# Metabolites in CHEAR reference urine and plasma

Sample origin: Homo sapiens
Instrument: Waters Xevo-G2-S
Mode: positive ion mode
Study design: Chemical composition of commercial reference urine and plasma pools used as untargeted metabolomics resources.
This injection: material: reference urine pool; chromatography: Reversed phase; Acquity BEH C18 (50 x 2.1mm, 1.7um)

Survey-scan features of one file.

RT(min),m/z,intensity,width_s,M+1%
3.95,564.332,1.5e3,9,-
3.95,569.311,1.4e3,4,-
3.95,592.393,1.2e3,4,-
3.95,564.395,7.4e2,6,-
3.97,564.357,3.4e3,9,54
3.97,556.261,8.2e2,11,-
3.97,258.883,5.5e2,4,-
4.00,304.154,3.4e4,5,14
4.00,182.117,8.0e2,4,-
4.02,130.969,9.0e2,6,-
4.02,312.113,5.2e2,5,-
4.04,184.987,1.4e3,10,-
4.04,219.988,8.1e2,30,-
4.06,182.985,2.8e3,51,-
4.06,141.980,9.1e2,12,-
4.08,130.154,5.3e2,7,-
4.11,279.095,6.2e2,9,-
4.13,608.390,4.5e3,5,32
4.13,139.987,2.3e3,82,-
4.13,608.356,1.4e3,6,-
4.13,613.324,8.7e2,6,-
4.13,177.965,6.2e2,8,-
4.14,205.965,9.1e2,8,-
4.18,258.885,7.1e2,7,-
4.18,287.893,5.3e2,14,-
4.19,252.063,1.9e3,5,-
4.21,322.892,9.4e2,8,-
4.23,236.942,1.1e3,21,-
4.23,125.982,7.3e2,16,-
4.23,306.889,6.7e2,14,-
4.23,279.101,5.8e2,8,-
4.24,274.054,9.8e2,7,-
4.26,556.302,7.4e2,14,-
4.26,141.976,6.0e2,12,-
4.26,303.874,5.8e2,4,-
4.26,156.964,5.5e2,14,-
4.28,652.411,2.8e3,6,27
4.28,657.359,1.2e3,4,-
4.28,652.433,1.2e3,5,-
4.28,680.434,8.0e2,4,-
4.28,287.886,5.5e2,10,-
4.30,290.012,5.4e2,19,-
4.31,236.935,8.7e2,6,-
4.35,158.000,6.0e2,9,-
4.37,171.149,1.5e3,9,-
4.37,274.049,1.4e3,14,-
4.38,252.068,2.6e3,19,-
4.38,556.277,8.4e2,11,-
4.40,219.982,5.3e2,13,-
4.42,696.435,3.0e3,7,21
4.42,303.881,8.8e2,8,-
4.42,229.142,8.4e2,5,-
4.45,182.984,3.0e3,5,-
4.45,186.982,6.6e2,6,-
4.49,112.018,9.0e2,61,-
4.49,135.992,8.4e2,35,-
4.49,159.961,5.6e2,24,-
4.49,219.994,5.3e2,28,-
4.50,158.004,5.7e2,18,-
4.52,177.968,6.8e2,14,-
4.54,141.988,6.4e2,11,-
4.55,430.175,1.3e3,6,-
4.55,205.961,1.2e3,46,-
4.55,236.939,1.0e3,17,-
4.57,749.521,9.4e2,3,-
4.59,330.222,7.5e2,6,-
4.60,258.887,6.9e2,16,-
4.60,306.888,6.1e2,7,-
4.62,401.262,9.4e2,5,-
4.64,286.200,1.8e4,4,-
4.64,266.939,5.9e2,6,-
4.66,286.886,7.9e2,7,-
4.66,236.949,7.3e2,21,-
4.68,423.771,9.8e2,6,-
4.68,186.981,7.6e2,5,-
4.69,311.080,1.3e5,4,14
4.69,130.159,1.1e3,22,-
4.69,279.089,7.4e2,11,31
4.71,331.207,4.2e3,5,-
4.71,252.069,2.8e3,14,-
4.71,309.229,1.3e3,6,-
4.71,290.024,9.3e2,28,-
4.71,354.285,6.7e2,6,-
4.73,556.270,1.8e3,7,-
4.74,279.096,1.0e3,10,-
4.74,229.142,6.0e2,8,-
4.76,130.163,7.6e2,13,-
4.76,131.530,6.5e2,14,-
4.78,303.882,1.2e3,17,-
4.78,481.316,5.5e2,4,-
4.78,140.992,5.3e2,16,-
4.80,167.013,2.1e3,54,-
4.80,284.910,7.1e2,18,-
4.81,274.052,1.2e3,14,-
4.81,286.880,1.0e3,21,-
4.81,130.154,7.7e2,13,-
4.81,306.896,6.5e2,9,-
4.81,290.020,5.9e2,11,-
4.83,177.961,5.6e2,11,-
4.85,205.961,1.4e3,53,-
